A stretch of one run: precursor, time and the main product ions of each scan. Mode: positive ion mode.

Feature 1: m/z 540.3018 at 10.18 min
peak_mz: [485.2140, 331.2133, 431.2524, 484.2326]
abundance: [100, 52, 52, 40]

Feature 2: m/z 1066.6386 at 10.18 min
peak_mz: [1044.6576, 1058.6731, 1022.6756, 1036.6904, 1066.6392, 671.4342, 1023.6786, 685.4433, 1004.6657, 1024.6815, 672.4369, 1018.6790]
abundance: [100, 47, 22, 22, 17, 14, 13, 11, 7, 6, 6, 5]

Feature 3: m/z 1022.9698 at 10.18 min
peak_mz: [671.4342, 685.4433, 1004.6657, 672.4369, 1018.6790, 923.6078, 596.4264, 695.4962, 653.4238, 441.2719, 483.3437, 667.4400, 994.6816, 905.5963, 455.2865, 937.6231, 578.4179, 554.3540]
abundance: [100, 77, 52, 38, 34, 26, 22, 22, 17, 16, 14, 14, 11, 11, 10, 10, 10, 9]

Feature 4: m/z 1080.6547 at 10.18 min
peak_mz: [1044.6576, 1058.6731, 1022.6756, 1036.6904, 1023.6786, 685.4433, 1080.6542, 1004.6657, 1024.6815, 1018.6790]
abundance: [100, 47, 22, 22, 13, 11, 8, 7, 6, 5]

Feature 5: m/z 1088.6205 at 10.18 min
peak_mz: [1088.6213, 559.5175, 1066.6392, 1044.6575, 282.2798, 1058.6731, 1080.6542, 310.3115, 383.1406, 1081.6566, 281.2947, 1078.5938, 814.5314, 631.5354, 1022.6756, 585.5325]
abundance: [100, 56, 50, 47, 30, 25, 24, 5, 5, 4, 3, 3, 2, 2, 2, 2]

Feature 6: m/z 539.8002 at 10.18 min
peak_mz: [485.2140, 465.1950, 497.2606, 484.2326]
abundance: [100, 76, 64, 40]

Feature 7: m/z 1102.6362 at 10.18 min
peak_mz: [1058.6731, 1036.6904, 1088.6213, 1102.6348]
abundance: [100, 46, 27, 11]

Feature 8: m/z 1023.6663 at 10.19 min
peak_mz: [671.4342, 1023.6786, 685.4433, 1004.6657, 672.4369, 1018.6790, 923.6078, 596.4264, 695.4962, 653.4238, 441.2719, 483.3437, 667.4400, 994.6816, 905.5963, 455.2865, 937.6231, 578.4179]
abundance: [100, 91, 77, 52, 38, 34, 26, 22, 22, 17, 16, 14, 14, 11, 11, 10, 10, 10]

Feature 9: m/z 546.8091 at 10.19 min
peak_mz: [485.2140, 465.1950, 497.2606]
abundance: [100, 76, 64]

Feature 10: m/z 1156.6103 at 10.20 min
peak_mz: [1044.6576, 1058.6731, 1022.6756, 1036.6904, 1066.6392, 1023.6786, 1088.6213, 685.4433, 1080.6542, 1004.6657, 1024.6815, 1102.6348, 1018.6790]
abundance: [100, 47, 22, 22, 17, 13, 13, 11, 8, 7, 6, 5, 5]

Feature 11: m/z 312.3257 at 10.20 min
peak_mz: [256.2625, 312.3246]
abundance: [100, 14]

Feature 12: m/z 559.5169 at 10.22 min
peak_mz: [226.9530, 311.3130, 536.5795, 268.2670, 486.3588, 555.4033, 531.4765, 531.3153]
abundance: [100, 52, 26, 22, 20, 19, 17, 15]

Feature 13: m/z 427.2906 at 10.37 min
peak_mz: [323.2258]
abundance: [100]

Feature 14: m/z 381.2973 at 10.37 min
peak_mz: [323.2258]
abundance: [100]

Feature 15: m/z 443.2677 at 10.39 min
peak_mz: [323.2258]
abundance: [100]

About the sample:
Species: Bacillus
Mass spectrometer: Waters Vion IMS QTof
Sample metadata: strain: Bacillus phylogenetic group B2; material: fermentation broth supernatant; extract: ethyl acetate; chromatography: Reversed phase; ACQUITY UPLC BEH C18 (50 x 2.1mm,1.7um)
Data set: Metabolomics and Molecular Networking-Guided Screening of Bacillus-Derived Bioactive Compounds Against a Highly Lethal Vibrio Species
Accession: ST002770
